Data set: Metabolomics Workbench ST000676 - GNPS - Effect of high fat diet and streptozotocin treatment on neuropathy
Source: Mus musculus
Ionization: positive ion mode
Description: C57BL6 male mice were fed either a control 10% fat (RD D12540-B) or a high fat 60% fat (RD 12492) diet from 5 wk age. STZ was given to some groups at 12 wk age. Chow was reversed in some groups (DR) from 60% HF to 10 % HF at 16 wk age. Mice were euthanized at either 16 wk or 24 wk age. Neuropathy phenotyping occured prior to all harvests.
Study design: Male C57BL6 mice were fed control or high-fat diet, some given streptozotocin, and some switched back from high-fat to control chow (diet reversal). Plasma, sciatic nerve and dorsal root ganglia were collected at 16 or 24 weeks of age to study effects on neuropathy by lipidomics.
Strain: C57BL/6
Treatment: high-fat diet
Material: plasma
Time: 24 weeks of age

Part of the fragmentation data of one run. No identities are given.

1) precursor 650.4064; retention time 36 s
650.401:100 219.173:51 415.208:28 454.168:16 437.193:9 453.165:7 432.240:7 119.086:5 135.081:1 590.092:1 438.195:1

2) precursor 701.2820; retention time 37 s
453.166:100 701.282:24 437.194:23 455.170:9 454.169:4 475.150:2

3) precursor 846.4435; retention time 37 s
415.210:100 432.237:54 846.441:18 281.138:14 119.085:13 135.080:6 397.201:5 295.117:5 413.893:2

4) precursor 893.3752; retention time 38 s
453.165:100 479.161:91 893.365:47 478.163:6 454.170:6

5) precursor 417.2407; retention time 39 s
119.086:100 120.089:66 121.092:19 135.080:10 136.084:6 283.145:3 137.087:3 282.142:2 297.122:2 91.054:2

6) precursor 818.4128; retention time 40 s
415.211:100 432.238:51 818.410:36 387.185:29 404.209:12 119.085:10 281.138:5 135.081:3

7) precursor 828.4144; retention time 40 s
414.214:100 828.413:18 437.190:3 438.210:2 432.238:2

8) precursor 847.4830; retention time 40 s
415.211:100 416.215:97 433.242:52 432.237:52 119.085:16 281.138:13 282.141:7 135.080:6 120.088:6 295.117:4 397.201:3 398.204:3

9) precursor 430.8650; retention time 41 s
133.064:100 297.134:57 279.125:22 415.210:16 119.086:10 413.197:10 414.199:8 105.071:8 151.073:5 264.133:5 396.191:4 263.137:4 120.091:4 111.045:3

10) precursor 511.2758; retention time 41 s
453.170:100 97.078:27 437.195:19 96.922:6

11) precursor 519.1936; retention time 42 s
437.193:100 519.195:19 459.174:5 453.167:2

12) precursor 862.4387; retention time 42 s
415.209:100 432.237:45 862.440:45 431.206:34 297.135:24 448.231:23 119.085:9 416.214:5 453.162:5 447.255:5 430.234:4 281.139:4 133.063:3 417.214:3

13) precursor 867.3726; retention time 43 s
453.167:100 454.884:17 867.371:12 454.396:7 455.066:7 454.058:5 451.730:4 454.727:3

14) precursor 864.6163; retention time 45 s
415.209:100 453.166:60 432.227:45 864.605:19 431.206:18 416.209:17 450.218:15 451.148:15 450.266:14 449.237:14 417.214:13 297.133:12 433.232:12 450.168:9

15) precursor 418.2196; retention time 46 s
418.222:100 119.085:46 120.089:43 121.092:13 135.079:9 136.083:6 133.064:6 191.105:6 209.116:5 249.111:4 267.125:3 251.161:3 137.087:3 122.095:3

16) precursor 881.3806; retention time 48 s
467.183:100 453.166:26 881.381:21

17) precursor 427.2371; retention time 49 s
427.236:100 59.062:24 283.173:4 365.207:2 344.982:2 284.174:2 410.314:1 365.228:1 409.270:1 383.182:1 410.337:1

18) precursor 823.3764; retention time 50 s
437.193:100 823.380:68 409.170:29 455.169:13 453.170:11 454.171:6 438.201:2

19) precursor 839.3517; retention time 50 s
453.168:100 425.146:61 839.354:41 455.166:9 454.172:5 424.160:3 423.156:3

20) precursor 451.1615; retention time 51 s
451.162:100 395.102:16 331.130:11 387.192:6 377.094:6 433.155:5 175.014:3 434.183:2 339.037:2 165.029:1 321.032:1 275.068:1 369.183:1 410.170:1

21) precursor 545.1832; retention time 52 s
489.117:100 545.182:77 425.147:5 88.114:4

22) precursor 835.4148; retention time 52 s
421.215:100 437.193:67 420.188:8 453.168:5 419.180:4

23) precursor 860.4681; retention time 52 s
429.227:100 446.252:64 415.212:25 432.237:9 119.085:6 453.165:4 454.174:4 133.101:4 295.153:3 857.739:2 454.155:2

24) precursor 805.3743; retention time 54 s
437.192:100 805.363:49 391.178:15 407.187:2

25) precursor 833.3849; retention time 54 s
419.183:100 833.390:41 437.193:30 435.162:11

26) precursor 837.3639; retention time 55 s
453.168:100 423.158:63 837.367:33 437.194:3 438.200:3 422.207:3

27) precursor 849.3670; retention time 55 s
435.159:100 849.366:26 453.166:19 437.194:10 417.220:4 416.215:4 415.214:2

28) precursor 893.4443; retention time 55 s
479.242:100 893.440:47 495.216:13 437.193:10 497.219:9 453.169:4 496.220:4 479.169:4 419.181:3 435.157:2

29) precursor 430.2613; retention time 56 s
413.195:100 133.064:74 279.122:52 251.127:16 263.127:15 385.201:7 119.087:6 111.044:4 261.117:4 395.182:4 151.077:3 129.054:3 412.303:3 88.114:3

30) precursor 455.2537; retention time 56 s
455.252:100 59.063:47

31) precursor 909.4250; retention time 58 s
495.215:100 909.425:21 453.167:11

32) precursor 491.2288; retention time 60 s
491.232:100 59.062:15 432.219:2 409.177:2 431.208:1 456.250:1 431.251:1 474.248:1 429.161:1 409.156:1 119.087:1 423.149:1 431.165:1 280.129:1

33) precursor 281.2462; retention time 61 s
151.028:100 150.026:82 149.022:57 281.247:36 207.094:24 133.065:17 206.088:10 263.236:9 135.078:8 121.028:6 57.073:4 83.088:4 81.072:4 205.093:4

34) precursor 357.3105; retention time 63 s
59.063:100 357.308:99 340.173:93 284.115:50 228.050:32 283.106:30 227.047:21 129.065:9 340.355:8 339.309:6 88.111:6 316.190:4 256.979:4 340.340:3

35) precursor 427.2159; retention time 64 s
59.063:100 119.085:31 88.113:24 410.305:20 329.107:9 395.182:9 322.985:7 293.146:7 409.312:6 344.986:6 345.248:6 185.119:5 392.296:4 188.116:3

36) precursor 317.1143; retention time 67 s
317.114:100 282.250:57 300.260:32 264.239:9 281.246:8 246.229:7 254.255:5 236.248:4 256.964:4 299.259:3 123.118:2 156.145:2 71.088:1 193.158:1

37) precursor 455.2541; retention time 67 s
455.251:100 59.062:39 453.735:1 397.187:1 395.139:1

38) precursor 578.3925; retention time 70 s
520.340:100 184.073:37 578.392:17 502.331:4 566.320:3

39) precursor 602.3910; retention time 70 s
544.339:100 184.073:27 602.393:16 526.324:5

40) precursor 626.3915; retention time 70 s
568.340:100 184.073:16 626.393:15 550.329:7

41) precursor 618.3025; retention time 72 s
618.306:100 558.287:11 502.262:6 319.196:5 455.187:4 104.107:3 559.156:2 559.184:2 443.194:2 558.168:2 502.286:1 499.220:1 500.182:1 439.194:1

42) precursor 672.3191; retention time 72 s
590.322:100 672.321:89 655.318:27 531.248:27 509.203:23 612.302:15 599.248:4 104.106:3 407.246:2 614.181:2 544.348:2

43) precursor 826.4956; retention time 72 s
566.322:100 542.320:83 590.313:36 544.344:24 507.250:22 543.332:19 567.321:18 520.344:14 483.241:12 184.070:11 568.335:11 545.344:9 591.324:9 567.340:9

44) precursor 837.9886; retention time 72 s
566.321:100 837.982:79 590.323:69 542.320:47 507.244:25 531.243:9 568.348:6 567.319:6 483.243:6 424.342:5 591.337:5 531.267:5 544.333:5 184.078:4

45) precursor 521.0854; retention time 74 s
184.072:100 185.075:32 503.332:32 104.107:10 124.999:7 502.326:4 86.097:4 105.110:3 338.275:2

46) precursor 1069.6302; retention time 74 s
544.338:100 1069.631:75 568.337:24 184.072:3 526.331:3

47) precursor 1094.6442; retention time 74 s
1094.641:100 569.341:39 568.339:34 1087.666:5 558.295:2 184.072:2 582.296:2 1063.674:1 544.333:1 550.323:1 822.988:1

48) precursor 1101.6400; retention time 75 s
1101.628:100 582.294:12 558.294:11 523.220:2 499.219:1 1087.664:1 590.325:1 568.339:1

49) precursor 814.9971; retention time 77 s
542.317:100 566.321:76 814.987:75 520.337:64 544.339:48 590.321:36 543.324:19 568.336:19 507.246:16 184.071:15 483.244:14 567.320:10 531.251:6 545.339:6

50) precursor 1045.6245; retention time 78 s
520.338:100 1045.626:82 544.338:66 568.337:7 184.072:4 502.328:2

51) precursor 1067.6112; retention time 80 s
542.321:100 566.322:81 520.337:11 521.344:11 522.344:7 547.354:6 590.324:6 546.346:6 507.250:5 483.246:5 545.340:5 544.342:4 523.350:4 184.072:3

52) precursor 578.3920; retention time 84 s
520.340:100 578.394:14 184.073:11 502.330:7 104.107:2

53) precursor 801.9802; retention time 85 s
542.322:100 801.981:36 483.246:17 520.338:16 544.338:9 566.327:8 518.320:5 507.246:4 104.107:3 543.324:2 558.287:2

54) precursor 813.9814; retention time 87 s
542.322:100 813.982:79 566.320:56 507.246:15 483.251:11 543.319:9 520.333:7 518.316:6 483.224:6 104.106:5 558.302:5 590.317:5 544.341:4 567.343:4

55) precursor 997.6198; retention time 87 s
997.627:100 520.340:80 496.339:72 184.073:6

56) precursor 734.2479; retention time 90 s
616.176:100 674.231:24 734.245:12 549.339:4 518.322:3 548.335:3

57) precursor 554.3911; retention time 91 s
496.338:100 184.072:18 554.391:15 478.328:8 104.107:3

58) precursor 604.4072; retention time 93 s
546.355:100 604.406:18 184.073:11 528.345:6

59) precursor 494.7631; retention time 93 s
229.005:100 184.071:99 184.081:87 104.105:81 476.314:58

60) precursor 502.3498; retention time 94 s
502.344:100 443.272:30 361.272:20 484.285:8 485.348:6 399.251:4 485.288:3 313.275:3 104.107:2 330.284:2 359.206:2 161.019:1 319.277:1 291.229:1

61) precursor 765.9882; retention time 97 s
518.320:100 765.986:26 459.247:22 519.326:3

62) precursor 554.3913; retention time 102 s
496.338:100 554.391:14 184.073:12 478.328:8 104.107:3

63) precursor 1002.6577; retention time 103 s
1002.647:100 991.666:48 496.340:12 518.320:7 522.356:6 523.358:5 992.683:3 616.185:1 544.338:1 478.327:1 459.238:1 754.983:1 497.342:1

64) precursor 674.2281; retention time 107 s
616.176:100 614.178:66 674.232:32 184.073:7 557.161:4 552.827:3

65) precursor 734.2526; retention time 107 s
616.176:100 674.227:26 734.250:13

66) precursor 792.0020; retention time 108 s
544.334:100 518.321:46 592.366:40 791.999:38 485.266:22 133.086:10 459.248:9 591.347:9 774.569:8 177.111:6 591.376:6 89.060:4 545.349:4 789.076:4

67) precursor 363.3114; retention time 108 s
363.317:100 195.122:99 281.179:65 346.010:21 251.042:21 302.011:20 133.082:16 177.110:16 89.062:15 345.185:9 302.039:9 151.091:8 238.152:8 133.092:7

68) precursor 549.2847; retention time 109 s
184.073:100 549.282:88 185.075:23 59.063:12 531.363:10 490.248:4 124.998:3 489.234:3 504.336:2 505.350:2

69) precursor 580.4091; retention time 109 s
522.355:100 580.407:16 184.073:12 504.346:8 104.108:3

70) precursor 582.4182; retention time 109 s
524.362:100 582.414:18 523.359:18 184.073:7 552.318:6 506.351:6 479.193:2 104.108:2 185.075:2

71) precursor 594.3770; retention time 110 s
535.282:100 184.073:76 104.108:11 544.325:7 522.349:6 497.090:5 576.333:4 522.374:4 585.289:3 577.309:3 146.981:3 491.242:3 419.185:3 592.485:3

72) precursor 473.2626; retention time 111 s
473.265:100 59.062:15 456.230:2 327.283:1 456.338:1 316.185:1 119.086:1 413.279:1

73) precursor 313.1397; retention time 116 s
149.023:100 91.054:89 235.150:60 220.125:52 205.086:43 205.102:8 204.112:7 281.101:6 155.083:6 65.040:5 271.180:4 110.067:4 212.087:3 165.122:3

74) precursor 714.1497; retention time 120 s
654.128:100 714.148:90 610.143:25 672.132:14 654.274:7 652.062:7 532.331:5 697.302:5 672.162:4 652.298:4 184.075:3 705.456:2 696.175:2

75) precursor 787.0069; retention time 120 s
532.336:100 787.011:35 473.263:18 510.354:2

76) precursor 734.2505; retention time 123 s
616.178:100 674.229:24 734.249:12

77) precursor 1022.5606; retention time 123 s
492.342:100 532.345:25 1022.560:10 533.337:9 534.340:7 511.358:5 534.285:4 510.359:3

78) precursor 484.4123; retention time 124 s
484.410:100 285.178:22 284.179:20 467.382:17 283.175:12 133.085:5 89.061:4 134.090:3 177.111:3 135.089:2 178.117:2 179.118:1 195.122:1 90.064:1

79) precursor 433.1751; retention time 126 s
377.091:100 321.028:52 335.176:32 223.050:23 279.116:23 244.997:17 271.206:14 416.216:14 147.117:12 215.141:11 147.020:8 318.195:4 119.085:4 159.079:4

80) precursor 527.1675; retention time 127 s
527.174:100 510.185:62 327.202:21 328.204:17 454.125:17 471.107:8 510.410:8 133.085:7 89.061:5 184.072:4 186.076:4 223.052:4 177.112:3 398.056:3

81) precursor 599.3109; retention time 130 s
599.310:100 531.272:58 119.085:10 69.046:9 397.194:8 219.172:7 411.182:6 263.129:5 111.092:4 133.062:3 470.240:3 307.113:2 470.213:2 397.214:2

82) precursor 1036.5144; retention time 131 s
531.273:100 548.300:49 1036.510:40 397.199:8 411.179:4 119.085:3 307.116:2 547.272:2

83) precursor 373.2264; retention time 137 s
338.276:100 264.240:87 356.288:83 246.230:51 295.196:31 263.236:24 245.226:8 109.102:6 95.086:6 81.071:6 67.056:5 355.229:5 166.168:5 164.150:5

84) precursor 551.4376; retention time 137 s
295.195:100 534.288:77 184.073:49 119.086:14 185.075:11 120.087:8 533.373:6 238.166:5 313.206:5 507.357:4 414.188:4 135.077:3 237.165:3 309.127:3

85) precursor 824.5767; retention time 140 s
824.575:100 546.350:65 465.234:14 487.280:12 568.331:7 544.601:1

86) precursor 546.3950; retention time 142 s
487.280:100 104.108:14 341.307:12 146.982:6 544.613:3 443.253:3

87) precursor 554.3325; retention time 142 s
546.357:100 554.339:79 487.283:36 537.204:21 503.261:19 496.345:16 104.108:15 377.082:12 262.086:10 377.104:9 203.008:6 453.185:5 321.040:4 184.075:4

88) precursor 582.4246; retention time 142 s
524.371:100 582.424:13 184.074:11 506.361:8 104.108:3

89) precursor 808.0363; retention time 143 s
546.354:100 808.031:32 487.279:17 547.354:2

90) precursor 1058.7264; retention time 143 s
1058.722:100 1047.733:86 524.370:20 546.349:10 1048.732:5

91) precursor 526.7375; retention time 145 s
184.073:100 508.367:87 185.076:49 186.078:35 104.108:26 105.111:10 524.704:8 343.310:7 125.000:7 86.097:5 449.294:4 506.362:3 342.309:3 106.113:3
